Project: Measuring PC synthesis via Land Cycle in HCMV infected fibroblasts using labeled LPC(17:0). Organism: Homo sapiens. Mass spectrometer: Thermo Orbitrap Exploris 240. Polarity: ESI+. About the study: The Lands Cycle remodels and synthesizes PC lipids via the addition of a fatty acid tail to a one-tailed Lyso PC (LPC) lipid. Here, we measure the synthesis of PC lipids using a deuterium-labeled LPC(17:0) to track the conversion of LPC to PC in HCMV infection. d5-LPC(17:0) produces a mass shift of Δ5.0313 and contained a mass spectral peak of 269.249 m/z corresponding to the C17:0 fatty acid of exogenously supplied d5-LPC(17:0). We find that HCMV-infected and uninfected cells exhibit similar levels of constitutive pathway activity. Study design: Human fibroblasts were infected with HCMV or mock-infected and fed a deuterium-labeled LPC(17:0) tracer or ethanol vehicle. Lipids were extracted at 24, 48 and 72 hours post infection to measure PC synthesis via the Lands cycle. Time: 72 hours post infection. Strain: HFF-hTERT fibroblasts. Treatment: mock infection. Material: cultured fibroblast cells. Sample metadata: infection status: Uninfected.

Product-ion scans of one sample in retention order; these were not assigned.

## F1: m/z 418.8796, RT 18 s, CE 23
209.065 (100%) 312.860 (99%)
410.257 (97%) 210.198 (94%)
350.015 (87%) 271.826 (86%)
207.874 (81%)

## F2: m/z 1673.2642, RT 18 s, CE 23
1422.949 (100%)

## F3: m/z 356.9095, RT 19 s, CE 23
287.011 (100%) 242.258 (96%)
100.867 (92%) 76.057 (90%)
93.112 (87%) 132.898 (82%)
74.971 (80%) 73.960 (79%)
80.023 (78%)

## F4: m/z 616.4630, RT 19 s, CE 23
560.457 (100%) 605.331 (99%)
182.070 (95%) 303.075 (93%)

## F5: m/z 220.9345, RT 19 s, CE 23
90.977 (100%) 75.921 (25%)

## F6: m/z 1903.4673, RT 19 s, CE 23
202.089 (100%) 473.751 (72%)
1000.155 (70%) 180.564 (65%)
150.698 (61%) 341.925 (60%)
602.860 (60%) 263.557 (57%)
203.071 (57%) 216.207 (54%)

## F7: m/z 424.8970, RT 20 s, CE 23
95.893 (100%) 131.066 (94%)
65.022 (93%)

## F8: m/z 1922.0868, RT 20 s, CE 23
1254.213 (100%) 551.204 (88%)
252.804 (79%) 750.571 (76%)
465.638 (74%) 161.244 (73%)
739.422 (71%) 1054.158 (71%)
429.136 (70%) 389.897 (70%)

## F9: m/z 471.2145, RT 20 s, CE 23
471.215 (100%) 167.351 (23%)
408.921 (19%) 304.619 (19%)
101.881 (18%) 300.409 (17%)
64.269 (16%) 56.859 (16%)

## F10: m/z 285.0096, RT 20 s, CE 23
66.929 (100%) 222.847 (99%)

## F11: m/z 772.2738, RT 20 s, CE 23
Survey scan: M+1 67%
80.948 (100%) 409.374 (100%)
230.832 (97%) 377.091 (95%)
94.972 (95%) 207.909 (90%)
508.014 (85%) 102.867 (85%)
178.804 (80%) 179.188 (76%)

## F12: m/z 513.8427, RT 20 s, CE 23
202.089 (100%) 202.066 (78%)
461.257 (67%) 269.808 (67%)
475.804 (58%) 57.999 (58%)
229.768 (58%) 115.912 (57%)
66.935 (56%) 131.839 (54%)

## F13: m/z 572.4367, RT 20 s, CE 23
299.870 (100%) 366.013 (98%)
356.752 (96%) 552.001 (92%)
470.803 (89%) 413.967 (88%)
63.976 (82%)

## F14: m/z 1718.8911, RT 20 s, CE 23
994.497 (100%) 302.358 (89%)
151.720 (79%) 779.784 (78%)
243.497 (74%)

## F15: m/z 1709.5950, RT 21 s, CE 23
202.089 (100%) 1285.623 (73%)
332.805 (61%) 373.750 (61%)
609.652 (59%) 918.620 (58%)

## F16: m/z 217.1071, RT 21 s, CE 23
217.107 (100%) 100.920 (14%)
181.859 (13%)

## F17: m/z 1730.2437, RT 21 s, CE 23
1328.354 (100%) 173.442 (88%)
198.228 (87%) 160.034 (81%)
176.478 (80%) 215.355 (80%)
1581.484 (74%) 158.698 (72%)
1540.134 (72%)

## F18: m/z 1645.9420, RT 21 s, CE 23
713.727 (100%) 330.694 (100%)
633.667 (96%) 217.656 (94%)
812.870 (92%) 1166.504 (86%)
759.710 (81%)

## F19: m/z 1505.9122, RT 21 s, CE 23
202.066 (100%) 1366.229 (66%)
184.676 (64%) 474.548 (63%)
463.312 (62%) 759.657 (61%)
575.550 (61%) 232.235 (59%)
483.924 (59%) 332.524 (54%)

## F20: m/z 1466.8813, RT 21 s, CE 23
199.119 (100%) 164.972 (95%)
172.870 (93%) 341.402 (85%)

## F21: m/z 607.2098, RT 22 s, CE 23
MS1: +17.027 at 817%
183.517 (100%) 159.039 (97%)
127.816 (96%) 111.541 (96%)
105.121 (90%) 333.999 (88%)
84.393 (78%)

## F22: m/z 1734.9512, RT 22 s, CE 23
220.712 (100%) 286.210 (86%)
545.089 (85%) 617.076 (79%)
313.404 (73%)

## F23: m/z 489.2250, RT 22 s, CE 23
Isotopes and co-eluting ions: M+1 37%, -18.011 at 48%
489.225 (100%) 123.912 (7%)
249.853 (7%) 80.982 (6%)
115.989 (6%)

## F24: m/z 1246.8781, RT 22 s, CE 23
687.036 (100%) 1209.181 (92%)
302.903 (90%) 241.339 (89%)
253.477 (85%)

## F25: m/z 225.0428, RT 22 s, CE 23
225.043 (100%) 150.135 (42%)
166.988 (41%)

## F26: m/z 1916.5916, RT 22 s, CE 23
1863.038 (100%) 343.744 (98%)
1860.126 (98%) 605.269 (90%)
1267.177 (90%) 764.028 (84%)
187.923 (81%) 152.596 (79%)

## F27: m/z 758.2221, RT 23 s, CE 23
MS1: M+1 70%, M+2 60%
299.062 (100%) 503.107 (71%)
429.089 (69%) 415.037 (57%)
355.070 (46%) 359.029 (40%)
281.051 (36%) 221.085 (20%)
239.095 (17%) 341.018 (16%)

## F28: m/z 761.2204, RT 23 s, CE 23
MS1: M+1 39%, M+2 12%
299.062 (100%) 356.071 (60%)
300.063 (49%) 432.088 (47%)
506.106 (47%) 430.090 (41%)
505.105 (38%) 504.107 (37%)
221.086 (33%) 301.059 (33%)

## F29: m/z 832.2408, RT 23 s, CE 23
355.070 (100%) 299.063 (36%)
239.095 (24%) 429.088 (17%)
281.052 (15%) 415.037 (15%)
240.287 (9%) 646.726 (9%)
125.082 (9%) 221.084 (9%)

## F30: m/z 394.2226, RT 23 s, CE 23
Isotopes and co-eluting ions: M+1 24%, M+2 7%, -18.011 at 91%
341.903 (100%) 261.898 (89%)
256.841 (88%) 263.324 (88%)

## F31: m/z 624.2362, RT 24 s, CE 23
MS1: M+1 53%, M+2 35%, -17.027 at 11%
295.103 (100%) 122.004 (77%)
302.914 (71%) 422.437 (69%)
112.140 (67%)

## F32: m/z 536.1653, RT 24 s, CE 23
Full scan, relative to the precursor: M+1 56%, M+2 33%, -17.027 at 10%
299.061 (100%) 503.108 (52%)
415.037 (42%) 281.051 (34%)
388.326 (32%) 490.226 (30%)
311.234 (28%) 240.097 (28%)
259.970 (26%) 304.256 (26%)

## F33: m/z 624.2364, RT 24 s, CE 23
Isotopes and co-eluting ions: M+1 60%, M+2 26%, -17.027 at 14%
612.969 (100%) 534.687 (87%)
302.806 (82%) 80.103 (80%)
217.767 (75%)

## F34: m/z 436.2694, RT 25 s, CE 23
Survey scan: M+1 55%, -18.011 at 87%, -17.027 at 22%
198.194 (100%) 232.026 (93%)
89.871 (91%) 316.731 (87%)
192.900 (84%)

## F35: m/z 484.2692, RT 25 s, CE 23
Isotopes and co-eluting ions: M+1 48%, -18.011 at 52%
484.274 (100%) 88.978 (39%)
164.084 (36%) 177.008 (35%)
114.103 (35%) 133.995 (34%)
65.965 (33%) 220.253 (31%)

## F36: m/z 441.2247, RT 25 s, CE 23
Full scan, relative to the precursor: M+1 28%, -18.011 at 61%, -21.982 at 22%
441.225 (100%) 431.092 (4%)
64.933 (4%) 101.076 (4%)

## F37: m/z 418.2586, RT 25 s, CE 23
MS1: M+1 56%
368.183 (100%) 299.271 (94%)
247.975 (90%) 234.107 (86%)
234.002 (84%)

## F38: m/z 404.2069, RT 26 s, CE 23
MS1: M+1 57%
272.960 (100%) 85.995 (100%)
85.057 (98%) 74.992 (90%)

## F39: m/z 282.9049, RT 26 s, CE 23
137.912 (100%) 205.095 (98%)
62.221 (94%) 208.389 (90%)
60.280 (89%) 72.686 (83%)

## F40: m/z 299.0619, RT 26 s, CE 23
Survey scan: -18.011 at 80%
299.061 (100%) 198.032 (71%)
54.072 (62%) 94.875 (61%)

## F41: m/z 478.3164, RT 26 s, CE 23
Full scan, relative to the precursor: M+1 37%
68.031 (100%) 67.943 (100%)
91.005 (94%) 409.185 (92%)
441.518 (89%) 55.042 (80%)

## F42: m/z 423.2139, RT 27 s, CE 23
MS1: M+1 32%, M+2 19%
423.214 (100%) 64.892 (8%)
110.026 (7%) 114.032 (7%)
324.682 (6%) 58.972 (6%)

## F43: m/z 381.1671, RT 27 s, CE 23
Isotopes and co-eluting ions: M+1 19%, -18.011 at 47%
381.167 (100%) 69.883 (7%)
111.878 (6%) 315.101 (6%)

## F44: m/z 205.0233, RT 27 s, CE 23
205.023 (100%) 88.978 (14%)

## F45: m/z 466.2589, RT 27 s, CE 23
303.901 (100%) 190.865 (98%)
256.264 (94%) 158.123 (85%)

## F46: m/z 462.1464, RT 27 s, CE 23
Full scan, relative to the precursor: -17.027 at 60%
228.934 (100%) 384.346 (98%)
206.994 (95%) 292.716 (91%)
84.868 (73%)

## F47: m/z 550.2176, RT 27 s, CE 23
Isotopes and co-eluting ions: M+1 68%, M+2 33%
358.312 (100%) 401.449 (94%)
69.994 (94%) 200.842 (93%)
347.944 (90%) 188.120 (83%)

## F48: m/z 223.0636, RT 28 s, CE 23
223.063 (100%) 215.997 (19%)
62.033 (18%)

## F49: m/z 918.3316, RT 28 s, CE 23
493.727 (100%) 454.781 (98%)
175.857 (95%) 368.823 (94%)
630.670 (89%) 118.946 (89%)
328.663 (86%)

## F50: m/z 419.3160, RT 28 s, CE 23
252.730 (100%) 203.820 (90%)
98.989 (84%) 95.859 (83%)
333.162 (81%) 79.997 (74%)

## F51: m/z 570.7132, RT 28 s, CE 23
302.016 (100%) 101.092 (96%)
403.271 (92%) 528.253 (89%)

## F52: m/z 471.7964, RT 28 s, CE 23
116.626 (100%) 132.306 (97%)
51.552 (93%) 200.871 (91%)
205.066 (89%) 275.480 (87%)
78.522 (86%) 79.204 (85%)
101.514 (84%) 64.759 (82%)

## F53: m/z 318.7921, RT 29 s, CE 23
202.066 (100%) 93.095 (68%)
88.978 (61%) 291.699 (59%)
78.020 (57%) 238.865 (56%)
194.940 (54%)

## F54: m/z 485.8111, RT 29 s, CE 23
202.066 (100%) 403.144 (64%)
339.919 (61%) 190.782 (61%)
438.488 (58%) 224.093 (55%)
196.250 (52%)

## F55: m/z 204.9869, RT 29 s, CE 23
204.987 (100%) 88.978 (19%)
183.805 (12%) 82.036 (11%)
108.976 (11%) 101.005 (11%)
97.900 (10%) 89.039 (10%)
198.133 (9%) 179.087 (9%)

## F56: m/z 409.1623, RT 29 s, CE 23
409.162 (100%) 318.792 (48%)
170.151 (27%) 336.803 (27%)
303.925 (25%) 65.973 (25%)

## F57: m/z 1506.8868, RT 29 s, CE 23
999.680 (100%) 166.231 (74%)
1025.356 (72%) 1008.439 (72%)
900.277 (71%) 314.570 (60%)

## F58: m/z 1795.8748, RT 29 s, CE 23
232.759 (100%) 358.141 (99%)
776.127 (98%) 323.571 (96%)
624.527 (93%) 1180.089 (92%)
331.015 (91%)

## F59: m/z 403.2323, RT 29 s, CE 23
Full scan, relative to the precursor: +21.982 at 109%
205.023 (100%) 104.996 (76%)
72.148 (70%)

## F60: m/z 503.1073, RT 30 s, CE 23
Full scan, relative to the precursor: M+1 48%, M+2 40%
299.061 (100%) 415.036 (48%)
281.051 (26%) 167.056 (25%)
226.029 (24%) 120.135 (24%)
108.008 (22%) 342.198 (22%)
177.905 (21%)

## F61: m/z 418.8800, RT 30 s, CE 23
359.263 (100%) 134.840 (87%)
146.157 (87%) 333.224 (77%)
303.808 (73%)

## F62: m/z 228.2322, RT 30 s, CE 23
228.232 (100%) 115.886 (26%)
140.888 (24%) 104.087 (23%)

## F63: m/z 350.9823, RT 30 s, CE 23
282.905 (100%) 90.977 (97%)
300.114 (42%) 149.852 (41%)
150.005 (40%) 55.076 (37%)
108.128 (37%) 51.977 (35%)
52.050 (34%)

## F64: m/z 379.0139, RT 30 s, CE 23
79.079 (100%) 60.050 (94%)
136.000 (93%) 270.189 (91%)
244.790 (88%) 149.123 (86%)

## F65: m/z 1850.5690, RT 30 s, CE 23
1337.161 (100%) 555.740 (84%)
546.704 (84%) 291.836 (75%)
244.418 (74%)

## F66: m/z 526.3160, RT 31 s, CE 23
202.089 (100%) 143.002 (51%)
67.986 (50%) 113.112 (49%)
217.049 (48%) 375.260 (48%)
330.216 (47%) 351.834 (46%)
88.978 (44%) 263.943 (43%)

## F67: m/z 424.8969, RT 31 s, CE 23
55.922 (100%) 409.881 (92%)
316.312 (90%) 232.086 (90%)

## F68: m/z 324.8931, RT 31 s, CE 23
122.008 (100%) 258.876 (83%)
120.084 (81%) 94.022 (80%)
61.052 (80%)

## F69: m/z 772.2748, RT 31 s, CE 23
107.967 (100%) 295.104 (58%)
98.880 (57%) 391.213 (54%)
504.724 (53%) 174.088 (52%)
613.247 (52%) 384.442 (51%)
226.789 (50%) 283.179 (48%)

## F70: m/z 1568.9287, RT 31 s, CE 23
202.066 (100%) 603.637 (80%)
1407.198 (77%) 202.473 (76%)
1128.629 (68%) 508.077 (67%)
422.679 (65%) 513.921 (63%)
480.176 (61%)

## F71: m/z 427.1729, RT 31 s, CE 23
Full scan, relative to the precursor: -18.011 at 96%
427.172 (100%) 102.044 (19%)
112.102 (18%) 383.032 (18%)
189.919 (17%) 52.937 (17%)
292.771 (17%) 342.142 (16%)

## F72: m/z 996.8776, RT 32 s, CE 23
202.066 (100%) 435.969 (76%)
495.831 (64%) 406.095 (64%)
548.159 (58%)

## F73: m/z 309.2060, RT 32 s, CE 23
202.066 (100%) 254.894 (65%)
159.027 (65%) 179.012 (55%)

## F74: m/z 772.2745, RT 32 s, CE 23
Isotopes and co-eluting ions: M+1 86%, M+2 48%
370.688 (100%) 685.803 (80%)
352.163 (76%) 154.974 (72%)
93.957 (68%)

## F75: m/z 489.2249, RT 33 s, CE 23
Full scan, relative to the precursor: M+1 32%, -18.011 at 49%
489.225 (100%) 418.991 (7%)
293.208 (7%) 53.931 (6%)
409.069 (6%) 315.083 (6%)
54.013 (6%)

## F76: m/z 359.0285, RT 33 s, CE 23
263.235 (100%) 78.060 (89%)
82.996 (85%) 300.844 (85%)
346.832 (84%)

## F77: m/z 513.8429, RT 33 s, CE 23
220.913 (100%) 286.720 (100%)
372.409 (98%) 180.978 (95%)
228.225 (92%) 133.065 (91%)
152.080 (90%) 195.895 (83%)
82.910 (81%)

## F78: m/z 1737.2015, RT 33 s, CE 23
260.565 (100%) 550.806 (97%)
825.456 (96%) 259.664 (94%)
295.144 (91%) 569.579 (88%)
1117.511 (87%) 208.947 (81%)
290.330 (75%)

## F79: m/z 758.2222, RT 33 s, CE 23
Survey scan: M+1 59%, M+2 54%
299.062 (100%) 429.089 (50%)
503.108 (48%) 355.070 (42%)
415.037 (36%) 359.029 (35%)
281.051 (25%) 239.095 (17%)
221.085 (12%) 149.045 (11%)

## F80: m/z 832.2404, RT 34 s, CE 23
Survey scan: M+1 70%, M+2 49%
355.070 (100%) 299.062 (25%)
429.088 (21%) 239.095 (14%)
415.041 (14%) 281.052 (13%)
602.131 (11%) 287.728 (10%)
519.306 (10%) 276.696 (10%)

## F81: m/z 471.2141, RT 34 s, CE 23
471.215 (100%) 408.242 (18%)
174.790 (17%) 102.141 (17%)
99.104 (17%) 304.696 (15%)

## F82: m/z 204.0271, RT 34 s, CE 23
204.027 (100%) 154.026 (14%)
68.098 (13%) 155.118 (13%)
46.979 (12%) 170.911 (12%)
76.095 (12%) 167.799 (12%)

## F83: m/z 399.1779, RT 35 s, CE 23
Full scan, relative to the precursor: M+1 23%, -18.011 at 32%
399.178 (100%) 104.029 (3%)
162.894 (3%) 174.146 (3%)

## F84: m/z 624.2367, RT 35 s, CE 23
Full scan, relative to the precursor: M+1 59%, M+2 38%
99.042 (100%) 221.084 (100%)
553.128 (95%) 445.130 (95%)
476.370 (87%) 551.329 (87%)
285.734 (86%) 521.660 (85%)

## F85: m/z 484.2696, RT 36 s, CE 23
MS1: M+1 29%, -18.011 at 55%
108.746 (100%) 212.362 (99%)
57.872 (94%) 91.096 (94%)
74.121 (94%) 63.276 (90%)
471.853 (84%) 259.936 (83%)
248.445 (82%)

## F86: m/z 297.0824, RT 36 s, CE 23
277.746 (100%) 252.303 (87%)
248.732 (80%)

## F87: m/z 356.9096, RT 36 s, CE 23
51.022 (100%) 330.973 (100%)
270.146 (96%) 79.873 (96%)
212.020 (92%) 173.062 (86%)

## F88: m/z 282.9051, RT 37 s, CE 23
206.567 (100%) 93.272 (94%)
276.141 (92%) 145.404 (90%)
52.602 (88%) 52.342 (85%)
119.346 (85%) 104.623 (84%)
131.378 (84%) 108.718 (80%)

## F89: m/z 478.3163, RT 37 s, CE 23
429.822 (100%) 322.974 (91%)
74.944 (89%) 376.083 (81%)
348.019 (81%) 135.138 (80%)
171.901 (78%) 184.128 (77%)

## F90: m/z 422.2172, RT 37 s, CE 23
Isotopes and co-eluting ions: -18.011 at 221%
110.916 (100%) 136.147 (82%)
373.045 (80%) 106.907 (80%)
60.067 (75%) 169.139 (75%)
68.957 (74%)

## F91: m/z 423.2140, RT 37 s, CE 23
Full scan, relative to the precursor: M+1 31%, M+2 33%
423.214 (100%) 269.023 (8%)
166.941 (8%) 209.262 (8%)
75.874 (7%) 132.925 (7%)
301.960 (7%)

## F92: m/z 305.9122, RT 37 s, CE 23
271.837 (100%) 74.620 (97%)
54.694 (93%) 201.934 (90%)

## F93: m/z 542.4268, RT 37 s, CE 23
311.922 (100%) 190.065 (98%)
75.055 (81%) 87.959 (80%)

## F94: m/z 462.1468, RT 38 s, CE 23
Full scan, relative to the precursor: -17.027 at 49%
375.854 (100%) 183.927 (91%)
88.013 (90%) 88.905 (88%)
397.756 (85%) 105.145 (84%)
126.029 (84%)

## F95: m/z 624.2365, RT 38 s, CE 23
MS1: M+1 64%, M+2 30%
140.146 (100%) 205.989 (95%)
300.242 (93%) 469.792 (88%)
158.884 (87%) 366.126 (77%)

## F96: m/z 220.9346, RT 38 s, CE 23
90.977 (100%) 84.703 (22%)
127.380 (21%) 98.710 (21%)
77.747 (20%) 141.337 (20%)
87.339 (19%) 87.667 (19%)
139.597 (19%) 63.605 (19%)

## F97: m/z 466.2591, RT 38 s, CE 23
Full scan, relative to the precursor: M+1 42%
154.158 (100%) 133.843 (96%)
158.124 (95%) 125.011 (94%)
280.712 (94%) 224.199 (91%)
98.870 (88%) 137.105 (86%)

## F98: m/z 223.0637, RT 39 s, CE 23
223.064 (100%) 202.066 (23%)
214.168 (17%) 181.881 (16%)
145.006 (16%) 56.990 (13%)

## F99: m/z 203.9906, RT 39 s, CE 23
203.991 (100%) 202.065 (26%)
77.888 (15%)

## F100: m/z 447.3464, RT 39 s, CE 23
429.146 (100%) 213.986 (91%)
51.082 (77%) 91.959 (76%)
208.843 (75%) 334.873 (70%)

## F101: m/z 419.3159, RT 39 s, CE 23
76.986 (100%) 115.125 (91%)
337.118 (89%) 137.836 (85%)
203.925 (79%) 155.197 (78%)
194.151 (77%)

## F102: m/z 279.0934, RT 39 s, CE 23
279.093 (100%) 124.670 (38%)
125.782 (33%) 131.507 (33%)
270.498 (33%) 150.289 (32%)
79.103 (32%) 200.321 (31%)
69.304 (31%) 55.972 (29%)

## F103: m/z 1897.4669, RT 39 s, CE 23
1224.548 (100%) 965.054 (95%)
182.382 (87%) 267.791 (85%)
273.730 (83%) 181.990 (80%)
429.660 (75%)

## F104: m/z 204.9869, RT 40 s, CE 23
204.987 (100%) 131.969 (11%)
68.992 (11%)

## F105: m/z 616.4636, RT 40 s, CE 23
208.993 (100%) 85.106 (98%)
160.153 (97%) 113.083 (95%)
100.117 (91%) 110.880 (90%)
84.966 (87%) 118.055 (81%)

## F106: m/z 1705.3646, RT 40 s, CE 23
202.089 (100%) 668.044 (56%)
772.832 (56%) 547.794 (55%)
737.800 (53%) 555.420 (53%)
1077.121 (51%) 1174.802 (50%)
164.457 (50%) 449.912 (50%)

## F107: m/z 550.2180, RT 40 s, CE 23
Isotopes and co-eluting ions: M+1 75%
408.187 (100%) 324.020 (78%)
188.887 (75%) 340.009 (73%)
532.457 (73%) 282.030 (69%)
469.737 (67%) 151.044 (64%)
70.968 (63%)

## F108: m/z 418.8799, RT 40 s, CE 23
288.328 (100%) 311.191 (99%)
184.087 (89%) 233.791 (87%)
310.820 (87%) 58.928 (85%)
113.085 (84%)

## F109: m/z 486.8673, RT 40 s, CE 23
256.927 (100%) 91.514 (99%)
138.514 (97%) 57.798 (93%)
65.748 (88%)

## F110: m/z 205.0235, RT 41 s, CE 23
205.023 (100%) 88.978 (12%)
62.036 (9%) 137.828 (8%)

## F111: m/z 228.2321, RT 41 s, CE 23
228.233 (100%) 75.064 (25%)
226.697 (22%) 59.785 (22%)
103.263 (21%) 158.550 (20%)
211.921 (20%) 190.399 (20%)

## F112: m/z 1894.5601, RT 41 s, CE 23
1494.229 (100%) 783.746 (90%)
436.423 (82%) 553.836 (81%)
359.795 (74%) 154.431 (72%)
196.797 (68%)

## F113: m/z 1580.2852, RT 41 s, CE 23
839.480 (100%) 867.147 (94%)
1235.615 (93%) 1392.859 (93%)
329.371 (91%) 618.126 (85%)
631.491 (83%) 614.097 (81%)
205.766 (77%) 218.657 (74%)

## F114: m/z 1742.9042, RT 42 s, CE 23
1294.503 (100%) 1316.074 (96%)
1380.635 (90%) 1208.077 (83%)
1675.030 (82%) 967.078 (79%)
221.751 (78%) 884.733 (76%)
352.718 (74%) 327.303 (74%)

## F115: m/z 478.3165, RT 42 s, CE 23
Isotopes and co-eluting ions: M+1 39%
92.041 (100%) 250.811 (99%)
209.966 (98%) 51.900 (98%)

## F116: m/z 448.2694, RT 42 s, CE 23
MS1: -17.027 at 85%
183.131 (100%) 366.004 (92%)
111.856 (90%) 249.775 (89%)
93.103 (87%) 261.160 (81%)
270.203 (80%) 83.017 (79%)

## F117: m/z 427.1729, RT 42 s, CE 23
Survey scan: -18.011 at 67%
427.173 (100%) 249.997 (18%)
114.938 (18%) 58.971 (17%)

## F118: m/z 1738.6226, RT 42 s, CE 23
1529.703 (100%) 603.086 (94%)
694.706 (89%) 761.329 (86%)
381.748 (84%) 1487.248 (84%)
275.321 (80%) 442.076 (77%)
497.592 (76%)
